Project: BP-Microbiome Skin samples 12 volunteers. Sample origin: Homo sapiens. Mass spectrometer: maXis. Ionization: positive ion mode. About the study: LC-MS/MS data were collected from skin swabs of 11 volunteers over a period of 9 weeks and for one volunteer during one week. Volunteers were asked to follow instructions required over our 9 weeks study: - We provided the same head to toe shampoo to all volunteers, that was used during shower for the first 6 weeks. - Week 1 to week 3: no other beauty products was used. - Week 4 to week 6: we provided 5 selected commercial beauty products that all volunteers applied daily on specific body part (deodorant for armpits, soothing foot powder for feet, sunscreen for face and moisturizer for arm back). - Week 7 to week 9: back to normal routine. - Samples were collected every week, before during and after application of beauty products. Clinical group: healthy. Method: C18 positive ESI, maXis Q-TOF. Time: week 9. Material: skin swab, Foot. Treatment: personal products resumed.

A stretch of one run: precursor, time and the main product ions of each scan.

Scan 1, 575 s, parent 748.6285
121.1013 25
122.1009 20
133.0903 36
171.1361 21
215.1406 21
219.2076 27
226.9515 18
249.2223 19
281.2457 100
281.2931 20
282.2553 40
478.7461 18
746.0200 18
748.6260 87

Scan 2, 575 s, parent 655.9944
115.1119 66
117.0886 91
173.1514 100
214.1514 46
231.1925 52
269.7219 57
270.2148 74
279.0803 41
309.2342 47
327.7710 48
417.7983 40
420.7943 42
590.8267 40
653.4996 52

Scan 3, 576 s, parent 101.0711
97.8763 3
101.0729 100

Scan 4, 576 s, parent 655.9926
90.9393 34
115.1095 59
173.1537 68
174.1557 50
185.1370 34
203.1621 54
231.1971 100
243.1751 37
244.1769 37
270.2187 37
272.2059 41
299.2349 40
327.7553 36
651.9693 37

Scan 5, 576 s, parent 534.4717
117.0859 10
121.1036 8
171.1377 21
199.1670 100
199.1949 10
200.1721 22
228.9492 8
243.9440 10
252.8758 8
267.1036 8
282.2778 8
283.2664 14
354.8162 10
534.4737 24

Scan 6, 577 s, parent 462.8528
90.9772 33
140.9998 31
158.9637 27
172.1285 48
226.9552 100
228.0777 27
264.8828 28
283.2539 29
323.1541 27
394.8125 30
421.3534 25
433.1959 43
443.1871 55
449.3772 27

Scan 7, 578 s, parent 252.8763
125.0956 52
148.9360 37
178.1105 33
184.8843 100

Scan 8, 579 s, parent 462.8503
118.0840 44
122.9262 31
133.0836 42
158.9629 100
158.9888 29
176.9716 33
189.0749 33
204.0926 41
225.8825 28
226.9547 80
260.9375 38
302.8116 28
325.2805 39
442.2880 30

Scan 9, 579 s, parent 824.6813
177.1089 39
226.9498 61
227.2036 35
238.9247 34
255.2331 100
269.2440 83
270.2532 35
313.2679 36
464.2564 38
466.8127 36
562.5021 38
658.5493 42
796.5469 34
824.6697 43

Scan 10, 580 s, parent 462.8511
90.9768 100
113.1318 47
158.9613 68
175.0174 31
201.1695 37
226.9518 73
267.0941 46
296.8645 45
329.2183 45
346.8667 36
393.1436 35
394.8325 32
421.3476 79
447.1930 55

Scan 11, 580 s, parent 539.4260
147.1197 22
175.0174 20
177.1118 18
203.0630 19
211.1363 52
238.2516 54
250.2559 39
251.2575 19
267.0973 17
362.8750 20
403.0834 22
522.4894 57
524.5143 18
539.4293 100

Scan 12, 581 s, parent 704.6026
87.0463 25
184.8888 22
255.2349 25
269.2948 24
281.2480 100
282.2543 38
283.2663 43
359.1997 26
460.2943 24
572.7656 24
667.5432 24
670.5048 42
702.5338 22
704.6071 86

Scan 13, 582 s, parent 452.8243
80.9474 43
113.0578 50
158.9646 38
184.8915 46
190.9492 49
195.1281 44
216.9265 100
226.9384 46
286.8958 62
302.8221 44
320.8784 41
361.1540 43
407.3452 45
424.8745 42

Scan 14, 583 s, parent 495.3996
90.9755 13
101.0623 9
104.0093 9
113.1275 10
158.9631 22
184.8848 13
192.9072 10
226.9491 18
250.2404 12
256.9631 13
262.9192 9
321.9152 10
480.4705 10
495.4033 100

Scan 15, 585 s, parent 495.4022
88.9783 29
90.9753 39
158.9887 30
178.9763 30
190.9051 25
218.9186 25
285.8190 25
326.8729 29
437.2046 26
449.3819 29
455.1392 27
475.3987 26
480.4077 27
495.4039 100

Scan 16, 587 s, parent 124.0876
93.9536 3
102.0742 8
104.8525 8
105.9546 4
124.0885 100

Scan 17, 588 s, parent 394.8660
90.9769 57
91.1272 27
158.9657 100
184.8889 33
190.9356 42
200.8596 29
217.0874 32
226.8966 31
226.9544 63
278.8219 40
280.7905 29
322.2010 27
346.7855 29
393.2162 33

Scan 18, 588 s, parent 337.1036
132.9805 25
148.8997 25
184.9348 17
188.9110 13
193.1782 3
199.9393 23
200.8624 21
237.1184 27
259.0689 3
269.8694 29
286.0279 8
295.0477 22
319.2829 34
337.1038 100

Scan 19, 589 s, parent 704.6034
89.0573 36
117.0602 32
117.0900 31
121.1059 40
226.9550 46
226.9955 31
255.2182 29
281.2499 100
282.2491 33
309.2743 50
468.3177 31
510.3029 35
701.5479 41
704.6030 93

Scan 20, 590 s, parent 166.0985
80.9475 34
124.0894 24
149.0940 14
166.0999 100

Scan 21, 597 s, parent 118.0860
100.0219 14
118.0867 100

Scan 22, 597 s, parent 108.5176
88.9053 11
90.9469 42
97.0266 57
98.0162 100
100.0119 42
106.0139 38

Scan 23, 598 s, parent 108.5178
86.0055 22
87.0026 82
88.0046 20
88.0240 36
89.9675 25
90.9463 21
91.0095 16
91.0265 19
96.0085 47
97.0299 30
98.0144 100
99.0132 16
100.0154 49
106.0147 18

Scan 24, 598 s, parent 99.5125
79.0166 37
80.9348 14
87.0049 22
88.0034 61
88.0227 100
89.0009 16
95.8961 18
96.0085 63
96.9502 14
97.0096 62
97.0292 71
98.0077 20

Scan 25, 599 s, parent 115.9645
78.9936 62
88.9315 91
113.9616 100

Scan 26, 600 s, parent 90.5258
79.0181 25
82.9412 6
85.9443 5
87.0043 34
87.8754 6
88.0227 100

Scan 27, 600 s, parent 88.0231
76.9364 38
79.0181 57
86.0062 10
88.0225 100
